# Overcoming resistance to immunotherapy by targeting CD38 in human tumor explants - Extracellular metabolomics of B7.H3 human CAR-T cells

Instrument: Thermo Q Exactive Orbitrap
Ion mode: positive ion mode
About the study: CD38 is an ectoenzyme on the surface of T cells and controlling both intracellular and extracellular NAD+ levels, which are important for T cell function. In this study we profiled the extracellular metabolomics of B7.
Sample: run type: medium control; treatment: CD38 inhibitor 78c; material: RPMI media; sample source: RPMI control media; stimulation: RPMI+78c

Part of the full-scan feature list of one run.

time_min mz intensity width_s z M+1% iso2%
8.80 133.074 3.2e6 5 - - -
8.80 219.134 2.3e6 13 - - -
8.80 256.093 1.4e6 10 - - -
8.80 216.098 9.0e5 15 - - -
8.80 160.043 8.3e5 26 - - -
8.80 344.041 5.3e5 10 - - -
8.80 447.051 4.6e5 6 - - -
8.82 448.051 3.1e6 21 - - -
8.82 336.053 2.8e6 19 - - -
8.82 282.064 2.6e6 11 - - -
8.82 283.050 1.7e6 19 - - -
8.82 187.069 1.6e6 17 - - -
8.82 292.103 1.4e6 15 - - -
8.82 287.044 1.3e6 22 - - -
8.82 488.178 1.2e6 13 - - -
8.82 603.066 7.9e5 18 - - -
8.82 243.183 7.4e5 6 - - -
8.82 189.985 6.1e5 5 - - -
8.84 310.113 3.2e6 10 - - -
8.84 503.051 2.3e6 16 - - -
8.84 495.063 1.7e6 17 - - -
8.84 138.066 1.2e6 16 - - -
8.84 137.046 1.2e6 25 - - -
8.84 389.057 1.1e6 13 - - -
8.84 505.048 1.1e6 9 - - -
8.84 607.060 1.1e6 18 - - -
8.84 395.047 1.0e6 17 - - -
8.84 79.006 5.9e5 14 - - -
8.84 79.007 5.8e5 14 - - -
8.84 79.450 5.8e5 13 - - -
8.86 442.060 1.9e6 17 - - -
8.86 179.041 1.7e6 19 - - -
8.86 342.044 1.6e6 19 - - -
8.86 660.064 1.4e6 14 - - -
8.86 552.060 1.3e6 8 - - -
8.86 605.064 1.2e6 14 - - -
8.86 81.045 1.1e6 29 - - -
8.86 258.156 7.4e5 8 - - -
8.86 79.451 6.0e5 15 - - -
8.86 289.041 6.0e5 9 - - -
8.86 113.035 4.7e5 8 - - -
8.88 285.047 2.4e6 21 - - -
8.88 707.075 2.2e6 19 - - -
8.88 132.116 2.0e6 16 - - -
8.88 391.054 1.9e6 19 - - -
8.88 332.095 1.8e6 10 - - -
8.88 721.055 1.5e6 19 - - -
8.88 450.048 1.5e6 22 - - -
8.88 78.067 1.1e6 11 - - -
8.88 121.063 8.7e5 10 - - -
8.88 79.229 6.4e5 15 - - -
8.88 194.081 6.2e5 14 - - -
8.88 79.228 6.1e5 13 - - -
8.88 91.736 5.4e5 16 - - -
8.90 104.102 3.5e6 10 - - -
8.90 132.059 2.6e6 9 - - -
8.90 111.068 2.2e6 16 - - -
8.90 291.160 2.1e6 15 - - -
8.90 132.035 2.0e6 13 - - -
8.90 132.025 1.9e6 19 - - -
8.90 177.044 1.6e6 19 - - -
8.90 258.096 8.9e5 6 - - -
8.90 117.075 8.0e5 10 - - -
8.90 266.109 7.9e5 16 - - -
8.90 550.064 7.9e5 11 - - -
8.90 234.097 6.9e5 18 - - -
8.90 204.098 6.7e5 15 - - -
8.90 214.144 5.8e5 9 - - -
8.90 255.059 5.7e5 8 - - -
8.90 343.164 5.4e5 11 - - -
8.91 233.077 3.2e6 15 - - -
8.91 93.045 1.9e6 15 - - -
8.91 104.079 1.7e6 13 - - -
8.91 163.098 1.2e6 8 - - -
8.93 140.082 2.7e6 10 - - -
8.93 446.159 2.4e6 11 - - -
8.93 82.053 1.3e6 15 - - -
8.93 107.065 1.3e6 10 - - -
8.93 184.073 1.2e6 10 - - -
8.93 179.037 1.2e6 13 - - -
8.93 115.050 9.5e5 11 - - -
8.93 336.087 6.6e5 10 - - -
8.93 367.066 6.6e5 16 - - -
8.93 72.056 5.9e5 8 - - -
8.93 120.101 4.2e5 9 - - -
8.95 196.064 3.4e6 14 - - -
8.95 202.108 2.5e6 14 - - -
8.95 156.068 2.4e6 13 - - -
8.95 156.054 7.2e5 13 - - -
8.95 139.050 6.5e5 21 - - -
8.95 149.071 5.8e5 14 - - -
8.95 212.103 5.6e5 13 - - -
8.95 259.107 4.7e5 16 - - -
8.97 166.086 2.2e6 33 - - -
8.97 263.146 2.0e6 14 - - -
8.97 178.086 1.4e6 29 - - -
8.97 218.046 6.5e5 7 - - -
8.97 319.118 5.7e5 11 - - -
8.99 320.115 2.5e6 8 - - -
8.99 582.273 1.5e6 15 - - -
8.99 220.118 7.5e5 18 - - -
8.99 163.080 6.7e5 13 - - -
8.99 238.119 6.4e5 13 - - -
8.99 215.103 5.1e5 15 - - -
8.99 259.090 4.6e5 13 - - -
9.01 500.178 3.5e6 9 1 20 -
9.01 112.087 2.3e6 29 - - -
9.01 204.087 1.1e6 19 - - -
9.01 166.098 1.0e6 31 - - -
9.01 184.097 8.8e5 22 - - -
9.01 499.182 7.9e5 7 - - -
9.01 227.066 5.9e5 10 - - -
9.01 117.076 5.4e5 5 - - -
9.01 124.039 4.1e5 14 - - -
9.03 296.097 2.4e6 14 - - -
9.03 196.097 1.9e6 13 - - -
9.03 190.119 1.4e6 8 - - -
9.03 197.092 1.3e6 18 - - -
9.03 230.096 1.1e6 15 - - -
9.03 318.079 1.1e6 10 - - -
9.03 172.097 8.4e5 15 - - -
9.03 371.134 7.8e5 8 - - -
9.03 803.846 5.2e5 8 - - -
9.03 107.061 4.5e5 7 - - -
9.03 280.043 4.3e5 10 - - -
9.03 176.088 4.2e5 7 - - -
9.03 198.113 3.9e5 10 - - -
9.03 109.076 3.9e5 14 - - -
9.03 142.086 3.9e5 10 - - -
9.03 241.129 3.9e5 11 - - -
9.05 275.087 1.6e6 13 - - -
9.05 458.168 1.1e6 7 - - -
9.05 304.046 7.4e5 11 - - -
9.05 188.092 7.2e5 11 - - -
9.05 202.082 6.4e5 7 - - -
9.05 188.103 5.9e5 8 - - -
9.05 208.061 5.3e5 6 - - -
9.05 131.082 3.2e5 9 - - -
9.07 372.131 2.6e6 11 - - -
9.07 376.090 7.8e5 8 - - -
9.07 369.088 7.3e5 6 - - -
9.07 382.152 6.8e5 13 - - -
9.07 303.082 5.3e5 8 - - -
9.07 199.101 5.2e5 11 - - -
9.07 214.119 4.7e5 9 - - -
9.07 168.066 4.2e5 10 - - -
9.09 377.086 3.1e6 8 - - -
9.09 148.043 2.2e6 10 - - -
9.09 174.076 1.5e6 17 - - -
9.09 237.108 1.2e6 10 - - -
9.09 166.090 1.0e6 13 - - -
9.09 188.067 1.0e6 8 - - -
9.09 225.087 8.6e5 9 - - -
9.09 345.056 6.5e5 10 - - -
9.09 497.179 6.0e5 8 - - -
9.09 335.013 5.3e5 8 - - -
9.09 282.118 5.2e5 10 - - -
9.09 198.076 4.5e5 14 - - -
9.09 265.057 4.5e5 7 - - -
9.09 548.199 4.1e5 6 - - -
9.09 247.129 3.5e5 7 - - -
9.09 232.082 3.3e5 7 - - -
9.11 229.129 3.5e6 11 - - -
9.11 319.039 3.2e6 13 - - -
9.11 145.049 2.1e6 14 - - -
9.11 85.028 1.6e6 24 - - -
9.11 368.136 8.0e5 14 - - -
9.11 578.155 7.4e5 16 - - -
9.11 201.087 6.9e5 10 - - -
9.11 430.109 6.1e5 9 - - -
9.11 482.134 4.5e5 8 - - -
9.11 675.138 4.5e5 8 - - -
9.11 250.051 4.3e5 8 - - -
9.11 566.210 3.9e5 7 - - -
9.11 321.093 3.7e5 6 - - -
9.11 313.052 3.3e5 7 - - -
9.12 234.077 3.2e6 9 1 27 -
9.12 244.079 2.0e6 8 - - -
9.12 127.039 1.8e6 15 - - -
9.12 277.103 1.6e6 10 - - -
9.12 758.218 1.4e6 11 - - -
9.12 184.108 1.2e6 11 - - -
9.12 173.056 9.5e5 8 - - -
9.12 242.284 8.2e5 49 - - -
9.12 258.061 7.5e5 7 - - -
9.12 221.063 6.9e5 6 - - -
9.12 383.116 6.4e5 14 - - -
9.12 219.027 6.1e5 9 - - -
9.12 281.030 5.3e5 8 - - -
9.12 293.134 5.3e5 13 - - -
9.12 315.088 5.0e5 15 - - -
9.12 449.060 4.6e5 8 - - -
9.12 683.123 3.5e5 7 - - -
9.12 274.103 3.4e5 9 - - -
9.14 302.071 2.8e6 17 - - -
9.14 759.215 2.6e6 11 1 29 -
9.14 114.091 2.5e6 17 - - -
9.14 323.095 2.1e6 8 - - -
9.14 148.061 1.9e6 9 - - -
9.14 495.076 1.7e6 8 - - -
9.14 306.030 1.4e6 9 - - -
9.14 163.060 1.3e6 19 - - -
9.14 155.045 1.2e6 7 - - -
9.14 166.071 1.0e6 9 - - -
9.14 211.119 9.4e5 19 - - -
9.14 284.080 6.7e5 8 - - -
9.14 97.028 6.4e5 21 - - -
9.14 200.092 6.2e5 10 - - -
9.14 301.074 6.2e5 16 - - -
9.14 333.099 5.7e5 15 - - -
9.14 346.124 5.6e5 9 - - -
9.14 109.028 5.4e5 15 - - -
9.14 217.082 5.1e5 11 - - -
9.14 143.019 4.8e5 8 - - -
9.14 323.000 4.6e5 8 - - -
9.14 208.082 4.5e5 9 - - -
9.14 409.113 4.0e5 8 - - -
9.14 595.125 3.8e5 8 - - -
9.14 119.045 3.8e5 6 - - -
9.14 192.087 3.2e5 9 - - -
9.14 70.065 3.2e5 11 - - -
9.16 406.079 1.8e6 13 - - -
9.16 579.152 1.5e6 11 - - -
9.16 165.051 1.1e6 11 - - -
9.16 175.119 1.1e6 16 - - -
9.16 494.079 8.1e5 8 - - -
9.16 184.046 7.0e5 9 - - -
9.16 367.150 6.9e5 6 - - -
9.16 555.223 6.3e5 15 - - -
9.16 293.098 6.3e5 16 - - -
9.16 469.080 6.0e5 10 - - -
9.16 389.167 5.6e5 8 - - -
9.16 218.102 5.4e5 11 - - -
9.16 487.090 4.5e5 6 - - -
9.16 950.928 4.4e5 11 - - -
9.16 222.097 3.7e5 6 - - -
9.16 263.124 3.6e5 8 - - -
9.16 228.098 3.4e5 8 - - -
9.16 218.114 3.2e5 7 - - -
9.18 302.135 1.9e6 14 1 19 -
9.18 297.130 4.9e5 8 - - -
9.18 230.114 4.6e5 11 - - -
9.18 490.121 4.4e5 7 - - -
9.18 220.108 3.9e5 9 - - -
9.18 281.134 3.7e5 6 - - -
9.20 152.032 3.3e6 15 - - -
9.20 515.189 1.8e6 6 - - -
9.20 356.111 7.7e5 7 - - -
9.20 189.124 7.5e5 8 - - -
9.20 286.151 7.5e5 10 - - -
9.20 130.038 7.1e5 11 - - -
9.20 147.062 6.8e5 7 - - -
9.20 128.082 4.4e5 8 - - -
9.20 171.149 3.5e5 13 - - -
9.22 357.108 2.6e6 9 - - -
9.22 130.033 9.1e5 15 - - -
9.22 186.088 4.8e5 17 - - -
9.24 160.108 1.0e6 13 - - -
9.24 315.128 7.2e5 14 - - -
9.26 147.068 3.5e6 5 - - -
9.26 147.086 1.9e6 16 - - -
9.26 85.052 6.4e5 16 - - -
9.26 481.195 4.1e5 6 - - -
9.28 130.036 1.4e6 10 - - -
9.28 130.066 1.4e6 14 - - -
9.28 102.074 1.2e6 14 - - -
9.28 331.111 9.7e5 11 - - -
9.28 461.184 7.5e5 8 - - -
9.28 170.081 7.4e5 25 - - -
9.28 75.031 4.5e5 13 - - -
9.28 225.054 4.1e5 25 - - -
9.30 95.060 1.8e6 33 - - -
9.30 293.145 1.2e6 14 - - -
9.30 80.050 7.4e5 13 - - -
9.30 337.097 6.1e5 9 - - -
9.30 337.109 5.2e5 7 - - -
9.32 191.041 2.2e6 13 - - -
9.32 139.087 9.2e5 28 - - -
9.32 489.772 5.6e5 10 - - -
9.34 110.060 1.7e6 30 - - -
9.34 315.115 1.5e6 10 - - -
9.34 157.097 1.4e6 17 - - -
9.34 173.092 1.2e6 15 - - -
9.34 112.039 1.1e6 14 - - -
9.34 358.164 9.9e5 14 - - -
9.34 112.076 6.5e5 13 - - -
9.34 210.072 6.5e5 14 - - -
9.35 147.029 3.4e6 14 - - -
9.35 130.010 3.0e6 9 - - -
9.35 147.090 1.9e6 7 - - -
9.35 130.061 1.8e6 7 - - -
9.35 147.065 1.6e6 13 - - -
9.37 317.095 1.4e6 10 - - -
9.37 277.103 1.3e6 14 - - -
9.37 152.071 6.0e5 25 - - -
9.37 82.065 5.9e5 13 - - -
9.37 103.087 5.1e5 14 - - -
9.39 259.092 9.9e5 14 - - -
9.39 211.108 7.4e5 21 - - -
9.39 111.044 6.9e5 11 - - -
9.39 153.066 5.7e5 23 - - -
9.41 269.062 1.0e6 10 - - -
9.41 100.087 6.5e5 22 - - -
9.41 321.156 4.8e5 11 - - -
9.43 295.113 2.9e6 15 - - -
9.43 140.071 2.0e6 22 - - -
9.43 290.084 1.2e6 11 - - -
9.43 133.104 6.6e5 7 - - -
9.43 70.029 4.4e5 10 - - -
9.43 213.094 3.3e5 11 - - -
9.45 196.057 5.4e5 10 - - -
9.47 88.039 2.3e6 9 - - -
9.47 134.058 1.4e6 10 - - -
9.47 855.937 5.8e5 8 - - -
9.49 74.024 1.5e6 10 - - -
9.49 912.865 8.7e5 6 - - -
9.49 232.081 6.9e5 14 - - -
9.49 178.086 6.7e5 43 - - -
9.49 287.083 6.2e5 9 - - -
9.49 298.040 5.9e5 9 - - -
9.49 951.043 3.8e5 18 - - -
9.49 257.124 3.8e5 9 - - -
9.49 219.996 3.5e5 9 - - -
9.51 177.025 1.3e6 16 - - -
9.51 157.061 1.0e6 10 - - -
9.51 171.017 6.3e5 10 - - -
9.51 950.595 5.5e5 10 3 179 -
9.51 233.124 4.7e5 9 - - -
9.51 245.161 4.6e5 14 - - -
9.51 154.086 3.4e5 24 - - -
9.51 181.097 3.2e5 20 - - -
9.53 876.881 1.3e6 18 2 111 -
9.53 72.081 5.0e5 18 - - -
9.53 182.081 4.2e5 41 - - -
9.53 197.104 4.2e5 18 - - -
9.53 100.039 3.5e5 16 - - -
9.53 476.092 3.2e5 9 - - -
9.55 231.098 2.6e6 16 1 10 -
9.55 868.368 1.7e6 18 1 53 -
9.55 445.093 9.9e5 10 - - -
9.55 219.134 8.6e5 12 - - -
9.55 189.087 4.8e5 17 - - -
9.55 197.092 4.3e5 35 - - -
9.55 264.119 4.3e5 8 - - -
9.55 193.097 4.2e5 31 - - -
9.55 179.082 3.4e5 37 - - -
9.56 161.129 3.0e6 13 1 12 -
9.56 855.683 9.3e5 11 - - -
9.56 288.119 6.1e5 16 - - -
9.56 285.069 4.9e5 12 - - -
9.56 912.733 4.6e5 26 - - -
9.56 323.084 3.6e5 7 - - -
9.56 172.061 3.2e5 10 - - -
9.58 87.044 3.8e5 8 - - -
9.58 307.104 3.8e5 10 - - -
9.58 342.103 3.5e5 16 - - -
9.60 245.077 6.4e5 15 - - -
9.60 173.056 3.9e5 17 - - -
9.60 213.087 3.8e5 24 - - -
9.62 191.066 2.1e6 15 - - -
9.62 868.869 1.7e6 17 - - -
9.62 249.096 1.3e6 10 - - -
9.62 299.135 8.4e5 21 - - -
9.62 228.111 7.1e5 15 - - -
9.62 181.108 6.3e5 15 - - -
9.62 218.114 3.8e5 14 - - -
9.64 267.097 3.1e6 12 - - -
9.64 120.044 1.7e6 10 - - -
9.64 274.103 1.2e6 21 - - -
9.64 148.097 9.6e5 10 - - -
9.64 256.093 8.3e5 13 - - -
9.64 166.097 7.8e5 51 - - -
9.64 206.114 7.6e5 15 - - -
9.64 204.111 6.4e5 12 - - -
9.64 144.077 5.9e5 20 - - -
9.64 339.103 5.1e5 16 - - -
9.64 248.124 5.0e5 16 - - -
9.66 126.055 1.9e6 28 - - -
9.66 124.087 1.6e6 98 - - -
9.66 118.065 5.9e5 17 - - -
9.66 289.079 4.8e5 10 - - -
9.66 188.056 4.5e5 17 - - -
9.66 203.104 4.5e5 20 - - -
9.66 227.103 4.4e5 41 - - -
9.66 326.108 3.8e5 9 - - -
9.66 229.082 3.4e5 13 - - -
9.68 210.087 1.6e6 15 - - -
9.68 268.093 8.4e5 12 - - -
9.68 219.098 7.4e5 12 - - -
9.68 115.039 3.7e5 14 - - -
9.68 106.045 3.7e5 9 - - -
9.68 303.082 3.5e5 12 - - -
9.70 302.098 1.5e6 13 1 12 -
9.70 324.068 1.1e6 17 - - -
9.70 157.074 1.1e6 12 - - -
9.70 127.039 8.1e5 10 - - -
9.70 391.174 7.3e5 10 - - -
9.70 213.048 6.0e5 14 - - -
9.70 97.029 5.7e5 14 - - -
9.70 145.050 5.5e5 15 - - -
